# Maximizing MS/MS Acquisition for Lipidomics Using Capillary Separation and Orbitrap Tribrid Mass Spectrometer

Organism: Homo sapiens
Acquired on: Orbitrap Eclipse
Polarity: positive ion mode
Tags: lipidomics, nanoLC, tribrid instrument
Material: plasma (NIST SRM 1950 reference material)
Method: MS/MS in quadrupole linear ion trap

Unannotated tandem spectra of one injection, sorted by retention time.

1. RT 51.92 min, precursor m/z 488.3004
- 73.1050 | 100
- 74.0101 | 999
- 102.1021 | 619
- 119.1250 | 564
- 126.9670 | 265
- 142.0790 | 318
- 176.8740 | 76
- 219.1870 | 78
- 245.1480 | 85
- 259.1091 | 103
- 311.2500 | 122
- 325.6940 | 115
- 327.1890 | 827
- 365.2840 | 116
- 368.3800 | 123
- 370.2050 | 83
- 399.2580 | 115
- 427.6820 | 113
- 428.2370 | 76
- 432.4700 | 95
- 443.0270 | 81
- 443.3350 | 131

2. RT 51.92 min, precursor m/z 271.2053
- 54.8911 | 226
- 57.0060 | 267
- 69.0500 | 212
- 81.0030 | 242
- 83.0180 | 126
- 88.0611 | 626
- 95.0190 | 340
- 99.0210 | 260
- 109.1271 | 348
- 125.0730 | 170
- 130.1031 | 617
- 135.0641 | 160
- 142.1110 | 999
- 147.0431 | 159
- 159.0230 | 117
- 183.0320 | 177
- 189.1600 | 165
- 201.1720 | 153
- 215.1701 | 148
- 228.7900 | 150
- 229.2100 | 142
- 253.0290 | 238

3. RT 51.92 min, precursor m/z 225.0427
- 55.0300 | 999
- 56.9300 | 25
- 69.0260 | 26
- 72.9471 | 166
- 83.0500 | 455
- 121.1060 | 29
- 209.0600 | 20

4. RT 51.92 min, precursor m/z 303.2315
- 56.9750 | 342
- 71.0400 | 223
- 81.0410 | 141
- 83.0680 | 316
- 85.1021 | 155
- 95.0660 | 329
- 98.9460 | 999
- 100.0430 | 466
- 102.1181 | 726
- 107.1460 | 217
- 109.0790 | 175
- 121.1360 | 296
- 123.0970 | 192
- 135.0260 | 375
- 147.0691 | 268
- 149.0360 | 244
- 158.9521 | 165
- 161.1510 | 144
- 201.0010 | 267
- 201.9471 | 161
- 243.0900 | 275
- 285.0461 | 179

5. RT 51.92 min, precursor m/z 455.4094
- 56.9800 | 90
- 87.9621 | 291
- 111.0580 | 81
- 128.9670 | 87
- 141.9521 | 72
- 148.8770 | 102
- 156.1360 | 71
- 167.0161 | 122
- 184.8740 | 97
- 210.1490 | 63
- 213.2261 | 264
- 231.0931 | 999
- 286.8931 | 65
- 318.8371 | 64
- 357.1920 | 106
- 357.7141 | 194
- 371.8110 | 114
- 377.3320 | 176
- 385.6690 | 66
- 406.2000 | 75
- 413.4340 | 135
- 437.2670 | 82

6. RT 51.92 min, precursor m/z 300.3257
- 56.9710 | 999
- 69.0011 | 144
- 70.9581 | 393
- 84.9640 | 238
- 86.0750 | 301
- 87.9380 | 375
- 89.0690 | 177
- 97.0311 | 129
- 100.9180 | 170
- 109.0460 | 210
- 114.0141 | 393
- 123.0810 | 175
- 133.0260 | 165
- 142.0510 | 191
- 156.9440 | 123
- 166.8961 | 128
- 199.1321 | 144
- 239.8330 | 309
- 264.0020 | 171
- 281.9590 | 532
- 283.0441 | 180
- 283.9231 | 357

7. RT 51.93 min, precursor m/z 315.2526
- 54.8921 | 675
- 56.9490 | 294
- 69.0070 | 175
- 71.0021 | 273
- 81.0660 | 345
- 81.9741 | 123
- 88.0230 | 110
- 91.0411 | 603
- 91.9960 | 273
- 93.0381 | 184
- 97.0920 | 241
- 99.0170 | 121
- 121.0740 | 495
- 139.1140 | 999
- 148.9531 | 334
- 151.0950 | 144
- 167.1410 | 112
- 185.1190 | 282
- 203.0700 | 782
- 225.1421 | 266
- 226.0930 | 607
- 226.9200 | 124

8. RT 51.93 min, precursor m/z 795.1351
- 88.0470 | 41
- 102.1251 | 999
- 103.1260 | 91
- 184.0040 | 91
- 356.7790 | 21
- 422.1280 | 21
- 425.8260 | 58
- 426.8500 | 25
- 440.8490 | 44
- 467.9520 | 41
- 509.8970 | 105
- 524.9300 | 112
- 525.4180 | 28
- 534.6120 | 24
- 551.9950 | 259
- 557.0130 | 20
- 583.9570 | 130
- 651.5301 | 22

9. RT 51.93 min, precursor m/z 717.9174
- 356.8790 | 320
- 358.6870 | 250
- 384.8870 | 236
- 386.8100 | 613
- 400.7320 | 434
- 428.4760 | 254
- 428.8890 | 575
- 442.7531 | 221
- 443.6720 | 230
- 470.8210 | 913
- 479.8191 | 215
- 495.6620 | 306
- 495.9680 | 250
- 498.7910 | 226
- 512.9160 | 999
- 523.9030 | 753
- 537.8910 | 309
- 544.8880 | 362
- 565.9250 | 496
- 580.8491 | 393
- 593.8090 | 265
- 607.9680 | 220

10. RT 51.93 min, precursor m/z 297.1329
- 54.9031 | 298
- 56.9640 | 162
- 69.0761 | 76
- 70.9631 | 79
- 73.0480 | 205
- 75.0020 | 81
- 81.0540 | 211
- 85.1030 | 77
- 91.0660 | 251
- 92.9891 | 66
- 97.0571 | 111
- 99.0350 | 50
- 109.1410 | 47
- 111.0690 | 54
- 123.0151 | 44
- 133.1231 | 80
- 225.1460 | 360
- 226.1760 | 159
- 227.0070 | 999
- 228.9800 | 205
- 280.9951 | 111
- 283.0251 | 180

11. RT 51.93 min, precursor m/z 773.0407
- 148.9711 | 647
- 184.1190 | 203
- 221.1041 | 506
- 222.2570 | 349
- 225.0461 | 732
- 226.0111 | 485
- 239.0681 | 999
- 240.1301 | 215
- 298.8440 | 262
- 299.1560 | 229
- 369.3051 | 256
- 370.0120 | 210
- 381.7450 | 206
- 423.7730 | 437
- 465.7890 | 485
- 480.7291 | 253
- 509.1730 | 204
- 511.8440 | 389
- 539.9330 | 534
- 575.8870 | 708
- 602.8530 | 358
- 713.1490 | 562

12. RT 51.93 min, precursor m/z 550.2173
- 149.0420 | 37
- 221.1211 | 59
- 222.0441 | 43
- 223.1750 | 37
- 224.0070 | 30
- 225.0250 | 30
- 239.0060 | 70
- 240.0611 | 60
- 241.0590 | 80
- 296.0600 | 24
- 296.9731 | 31
- 298.1870 | 41
- 299.1090 | 37
- 301.0191 | 25
- 356.2470 | 62
- 356.7940 | 240
- 372.0450 | 50
- 384.7060 | 999
- 426.3381 | 23
- 426.8370 | 486
- 468.8490 | 399
- 510.9340 | 182

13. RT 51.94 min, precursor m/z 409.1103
- 56.9620 | 160
- 81.1121 | 81
- 83.0150 | 154
- 97.0800 | 116
- 101.0291 | 211
- 106.0760 | 75
- 123.0920 | 105
- 199.1820 | 76
- 202.0151 | 134
- 217.1550 | 70
- 229.0150 | 999
- 270.7720 | 153
- 271.0920 | 394
- 290.3551 | 81
- 331.2211 | 87
- 332.2111 | 68
- 349.7420 | 81
- 354.3630 | 78
- 354.8440 | 118
- 362.9260 | 94
- 363.3710 | 75
- 363.9041 | 67

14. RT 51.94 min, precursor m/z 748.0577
- 88.0960 | 999
- 102.0950 | 400
- 215.9870 | 43
- 251.8760 | 43
- 416.8950 | 60
- 430.8250 | 37
- 463.0481 | 41
- 467.8221 | 44
- 497.7720 | 53
- 500.5470 | 37
- 504.7510 | 46
- 515.8630 | 74
- 518.6990 | 41
- 530.3470 | 71
- 541.4631 | 72
- 542.9870 | 65
- 552.9220 | 48
- 597.0940 | 61
- 605.9631 | 62
- 625.0421 | 158
- 663.7840 | 58
- 730.3041 | 50

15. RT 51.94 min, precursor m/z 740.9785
- 88.1081 | 308
- 102.1290 | 479
- 183.9510 | 320
- 328.9660 | 172
- 347.8700 | 148
- 409.7210 | 144
- 410.0310 | 144
- 424.5020 | 327
- 424.9280 | 432
- 450.8621 | 179
- 451.9720 | 222
- 466.7191 | 411
- 492.7710 | 205
- 494.1640 | 147
- 508.1821 | 173
- 508.9070 | 524
- 522.8531 | 238
- 535.9171 | 999
- 601.5471 | 181
- 617.8860 | 642
- 706.6490 | 177
- 709.3611 | 248

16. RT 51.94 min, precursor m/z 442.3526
- 59.0391 | 359
- 60.0740 | 77
- 73.9841 | 60
- 87.0000 | 51
- 88.0601 | 999
- 99.0540 | 954
- 99.9821 | 276
- 102.1211 | 446
- 117.0050 | 252
- 175.1510 | 73
- 216.9930 | 59
- 229.0671 | 54
- 340.4181 | 56
- 341.6760 | 50
- 352.1360 | 65
- 352.9680 | 253
- 353.3840 | 142
- 355.8960 | 50
- 356.7770 | 157
- 372.7991 | 58
- 396.1981 | 94
- 425.1750 | 67

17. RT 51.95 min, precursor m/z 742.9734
- 383.6670 | 125
- 398.7570 | 116
- 411.8360 | 371
- 426.7031 | 254
- 440.8430 | 115
- 441.7030 | 87
- 452.6590 | 94
- 453.9140 | 209
- 468.4680 | 212
- 468.8240 | 117
- 469.7701 | 79
- 482.7131 | 126
- 483.2380 | 118
- 496.0070 | 210
- 509.6680 | 96
- 510.9641 | 325
- 525.0330 | 170
- 536.9901 | 125
- 537.9611 | 599
- 577.8730 | 157
- 619.8610 | 999
- 673.4481 | 97

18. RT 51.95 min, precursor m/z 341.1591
- 54.9330 | 153
- 56.9990 | 103
- 57.9660 | 24
- 66.9840 | 21
- 69.0070 | 37
- 71.0320 | 120
- 72.9830 | 843
- 83.0651 | 34
- 91.0250 | 790
- 95.0900 | 60
- 99.0760 | 999
- 105.0301 | 22
- 109.1141 | 39
- 111.0490 | 39
- 123.1260 | 42
- 269.1261 | 59
- 298.8670 | 20
- 299.2680 | 21
- 324.8870 | 234
- 325.2480 | 144

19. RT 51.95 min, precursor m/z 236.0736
- 55.9841 | 48
- 56.9501 | 892
- 58.0310 | 223
- 77.0840 | 88
- 81.9851 | 46
- 95.0800 | 460
- 102.1130 | 435
- 104.0930 | 87
- 104.9790 | 56
- 107.0830 | 44
- 122.9680 | 80
- 135.1551 | 66
- 141.0580 | 438
- 175.9310 | 63
- 179.0950 | 282
- 180.0361 | 999
- 190.1680 | 65
- 193.9370 | 44
- 199.9741 | 45
- 208.0290 | 46
- 218.2261 | 87
- 219.0540 | 740

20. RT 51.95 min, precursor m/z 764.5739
- 95.0670 | 100
- 103.1380 | 999
- 121.0800 | 100
- 147.0250 | 103
- 166.1601 | 86
- 195.0851 | 147
- 200.9960 | 89
- 370.2540 | 96
- 401.3240 | 75
- 415.2640 | 88
- 499.2991 | 90
- 524.5220 | 180
- 551.4730 | 98
- 624.5220 | 469
- 642.2930 | 78
- 647.6750 | 77
- 669.6580 | 93
- 681.2680 | 75
- 703.1960 | 91
- 705.6201 | 133
- 729.5690 | 85
- 730.5010 | 103

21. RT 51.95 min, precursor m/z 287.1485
- 54.8910 | 251
- 56.9370 | 196
- 62.8890 | 163
- 69.0281 | 648
- 80.9790 | 135
- 93.0781 | 116
- 99.0011 | 999
- 109.0610 | 125
- 111.1230 | 561
- 121.0041 | 256
- 123.0140 | 175
- 125.0670 | 163
- 133.0910 | 122
- 137.1161 | 117
- 145.0570 | 121
- 149.1011 | 131
- 160.9671 | 167
- 185.1130 | 138
- 213.1200 | 116
- 245.0660 | 185
- 269.1761 | 226
- 270.8980 | 219

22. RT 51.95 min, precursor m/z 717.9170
- 184.0710 | 444
- 401.9181 | 813
- 402.6821 | 474
- 416.8860 | 430
- 431.1131 | 704
- 454.9021 | 612
- 458.6871 | 797
- 469.5760 | 509
- 471.9241 | 424
- 497.7521 | 578
- 498.5770 | 409
- 511.6530 | 579
- 513.5840 | 427
- 514.9230 | 447
- 524.6970 | 613
- 525.9750 | 697
- 539.8420 | 999
- 567.8301 | 818
- 580.8940 | 443
- 582.8890 | 688
- 659.8910 | 601
- 660.3320 | 400

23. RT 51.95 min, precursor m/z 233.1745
- 54.9740 | 244
- 56.9231 | 999
- 58.9561 | 485
- 68.9780 | 256
- 93.1181 | 187
- 95.0590 | 214
- 99.9821 | 192
- 100.9970 | 260
- 105.1240 | 359
- 106.9690 | 157
- 108.9960 | 396
- 121.0390 | 239
- 135.0361 | 249
- 159.0240 | 269
- 161.0341 | 200
- 171.1270 | 194
- 173.0700 | 371
- 177.1970 | 586
- 187.1670 | 309
- 191.1610 | 290
- 215.0230 | 234
- 217.1791 | 157

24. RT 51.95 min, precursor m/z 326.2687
- 56.9250 | 137
- 59.0270 | 426
- 71.0560 | 118
- 85.0470 | 101
- 88.0930 | 63
- 88.9900 | 52
- 102.0891 | 38
- 110.9830 | 27
- 114.9970 | 42
- 116.9600 | 25
- 121.0871 | 108
- 123.0330 | 32
- 169.8480 | 21
- 183.0320 | 133
- 223.1270 | 22
- 228.0211 | 52
- 242.1100 | 999
- 242.7631 | 33
- 267.9990 | 23
- 283.9650 | 29
- 284.3040 | 21
- 309.1040 | 25

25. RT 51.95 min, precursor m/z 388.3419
- 57.0280 | 102
- 71.1010 | 161
- 72.9631 | 84
- 90.9571 | 60
- 101.0460 | 212
- 102.0610 | 81
- 111.0201 | 488
- 129.0661 | 999
- 147.0291 | 409
- 166.9860 | 38
- 223.2560 | 60
- 225.0160 | 48
- 225.9521 | 80
- 227.0030 | 97
- 227.7800 | 54
- 228.1060 | 61
- 240.9770 | 53
- 242.1490 | 43
- 284.9590 | 99
- 299.1330 | 37
- 360.7440 | 39
- 371.1511 | 44

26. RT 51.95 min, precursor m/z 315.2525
- 56.9080 | 999
- 71.0120 | 543
- 81.0050 | 566
- 83.0170 | 466
- 85.0210 | 460
- 88.0680 | 235
- 91.0480 | 288
- 91.9680 | 297
- 95.0001 | 288
- 98.0301 | 228
- 102.0510 | 723
- 113.0761 | 214
- 121.0071 | 392
- 139.1040 | 422
- 148.9731 | 376
- 151.0930 | 344
- 203.0281 | 530
- 204.1340 | 337
- 216.1630 | 491
- 225.0391 | 578
- 227.0260 | 393
- 288.2980 | 205

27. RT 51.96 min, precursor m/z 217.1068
- 56.9860 | 21
- 76.9790 | 157
- 81.0870 | 21
- 95.0090 | 999
- 101.0220 | 32
- 105.0721 | 169
- 107.1030 | 27
- 121.0491 | 39
- 135.1450 | 40
- 140.9801 | 302
- 149.0491 | 24
- 159.0131 | 29
- 161.0430 | 42
- 163.0000 | 43
- 173.0680 | 21
- 177.0650 | 47
- 201.0040 | 24
- 203.1530 | 62

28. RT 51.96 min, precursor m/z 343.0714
- 71.0190 | 162
- 73.0151 | 999
- 74.9560 | 244
- 91.0421 | 984
- 91.9991 | 264
- 93.0260 | 365
- 97.0981 | 137
- 98.9631 | 231
- 102.1310 | 553
- 105.0930 | 694
- 109.0160 | 133
- 123.1061 | 133
- 162.9370 | 918
- 210.8610 | 126
- 226.9580 | 167
- 241.0831 | 147
- 254.9370 | 529
- 259.2260 | 153
- 283.0890 | 246
- 300.9460 | 156
- 325.2610 | 241
- 326.9440 | 754

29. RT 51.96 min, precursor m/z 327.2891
- 56.9270 | 84
- 58.9810 | 77
- 70.9771 | 69
- 81.0761 | 68
- 85.0521 | 47
- 88.0480 | 37
- 88.9840 | 44
- 95.1061 | 94
- 98.9780 | 999
- 112.9840 | 32
- 120.9790 | 42
- 137.1381 | 58
- 151.9981 | 89
- 153.0390 | 260
- 175.0251 | 198
- 215.0440 | 100
- 229.1880 | 145
- 232.9520 | 375
- 241.8401 | 43
- 243.0040 | 95
- 250.9780 | 199
- 309.3600 | 65

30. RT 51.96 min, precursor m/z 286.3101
- 54.9900 | 237
- 56.9371 | 999
- 71.0051 | 222
- 83.0900 | 211
- 83.9370 | 113
- 84.9760 | 275
- 88.0321 | 174
- 111.0741 | 194
- 123.9850 | 111
- 125.0081 | 102
- 141.9730 | 105
- 143.9121 | 145
- 144.9120 | 114
- 151.9551 | 124
- 153.0000 | 173
- 186.9530 | 98
- 230.2101 | 109
- 244.0541 | 238
- 268.1600 | 158
- 269.1460 | 151
- 269.7440 | 156
- 270.0760 | 207
